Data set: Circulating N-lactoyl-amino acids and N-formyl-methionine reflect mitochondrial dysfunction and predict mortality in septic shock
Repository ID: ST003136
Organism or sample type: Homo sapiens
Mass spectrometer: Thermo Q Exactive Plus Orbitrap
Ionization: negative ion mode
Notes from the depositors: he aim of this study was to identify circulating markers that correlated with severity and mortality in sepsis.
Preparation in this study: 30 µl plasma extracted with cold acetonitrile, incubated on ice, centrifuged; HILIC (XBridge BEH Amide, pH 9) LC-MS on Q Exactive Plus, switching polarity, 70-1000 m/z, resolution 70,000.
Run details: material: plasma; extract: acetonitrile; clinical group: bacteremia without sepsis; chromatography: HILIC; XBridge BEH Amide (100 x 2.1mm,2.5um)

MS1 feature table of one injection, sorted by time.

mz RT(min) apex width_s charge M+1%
467.195 1.47 1.7e5 6 - -
206.997 1.47 1.4e5 6 - -
271.228 1.49 8.2e5 8 1 22
164.035 1.49 7.7e5 8 - -
188.002 1.49 7.1e5 8 - -
252.124 1.49 5.4e5 5 - -
243.197 1.49 4.4e5 10 1 20
331.192 1.49 3.3e5 6 1 24
826.597 1.49 2.0e5 5 - -
851.595 1.49 1.7e5 6 - -
291.197 1.49 1.4e5 7 - -
178.992 1.49 1.4e5 6 - -
149.133 1.49 1.4e5 6 - -
849.577 1.49 1.2e5 6 - -
133.992 1.49 1.1e5 7 - -
242.140 1.49 1.0e5 5 - -
371.260 1.49 4.4e4 5 - -
241.181 1.51 8.7e5 8 1 16
376.097 1.51 7.9e5 8 1 19
236.106 1.51 7.3e5 6 - -
221.155 1.51 5.6e5 8 1 16
838.560 1.51 4.8e5 7 1 48
823.562 1.51 4.4e5 6 - -
557.246 1.51 4.3e5 6 1 31
469.212 1.51 4.3e5 8 1 23
373.275 1.51 3.6e5 8 1 24
573.241 1.51 2.8e5 6 1 36
404.208 1.51 2.7e5 5 - -
309.171 1.51 2.6e5 7 - -
825.579 1.51 2.5e5 8 - -
211.046 1.51 2.5e5 5 - -
180.067 1.51 2.4e5 7 - -
473.349 1.51 2.3e5 6 - -
220.147 1.51 2.0e5 5 - -
287.223 1.51 2.0e5 6 - -
378.193 1.51 1.8e5 3 - -
162.020 1.51 1.8e5 6 - -
146.926 1.51 1.7e5 8 - -
573.453 1.51 1.6e5 8 - -
135.056 1.51 1.4e5 10 - -
90.733 1.51 1.4e5 6 - -
93.035 1.51 1.4e5 6 - -
473.364 1.51 1.3e5 8 - -
93.401 1.51 1.2e5 6 - -
320.085 1.51 1.1e5 5 - -
269.140 1.51 9.8e4 7 - -
265.181 1.51 8.7e4 10 - -
245.093 1.51 7.6e4 5 - -
195.033 1.51 7.5e4 5 - -
136.040 1.51 6.6e4 17 - -
195.070 1.51 5.7e4 5 - -
107.038 1.53 8.0e5 6 - -
239.165 1.53 6.8e5 7 1 12
173.072 1.53 5.4e5 9 - -
790.537 1.53 5.1e5 5 - -
445.333 1.53 4.1e5 5 1 26
774.545 1.53 3.8e5 5 1 49
151.053 1.53 3.2e5 6 - -
772.530 1.53 2.8e5 6 - -
593.479 1.53 2.6e5 7 1 35
827.595 1.53 2.5e5 9 1 40
788.522 1.53 2.5e5 5 - -
595.495 1.53 2.1e5 7 1 36
776.558 1.53 2.0e5 6 - -
368.281 1.53 1.5e5 5 - -
108.046 1.53 1.1e5 9 - -
285.207 1.53 7.1e4 6 - -
519.406 1.53 5.7e4 6 - -
283.109 1.55 8.3e5 7 1 16
149.048 1.55 7.3e5 7 - -
162.056 1.55 6.0e5 6 - -
225.008 1.55 5.8e5 6 - -
83.025 1.55 5.6e5 8 - -
429.301 1.55 5.1e5 6 1 32
284.223 1.55 5.0e5 5 - -
814.561 1.55 3.5e5 7 1 44
171.012 1.55 2.7e5 6 - -
342.265 1.55 2.7e5 5 - -
147.118 1.55 2.5e5 6 - -
736.493 1.55 2.3e5 5 - -
134.025 1.55 2.0e5 7 - -
90.845 1.55 1.3e5 6 - -
375.291 1.55 1.3e5 5 - -
181.124 1.55 1.1e5 6 - -
279.996 1.55 9.5e4 7 - -
197.049 1.55 7.9e4 7 - -
830.592 1.55 5.6e4 5 - -
799.561 1.57 8.7e5 8 1 51
167.020 1.57 8.3e5 6 - -
85.005 1.57 5.3e5 14 - -
451.201 1.57 4.4e5 6 1 21
801.577 1.57 4.2e5 7 1 34
385.169 1.57 3.8e5 8 1 27
191.108 1.57 3.7e5 12 - -
790.565 1.57 3.3e5 5 1 41
180.103 1.57 2.5e5 6 - -
247.073 1.57 1.5e5 6 - -
150.117 1.57 1.1e5 5 - -
453.232 1.57 9.1e4 5 - -
90.958 1.57 8.5e4 7 - -
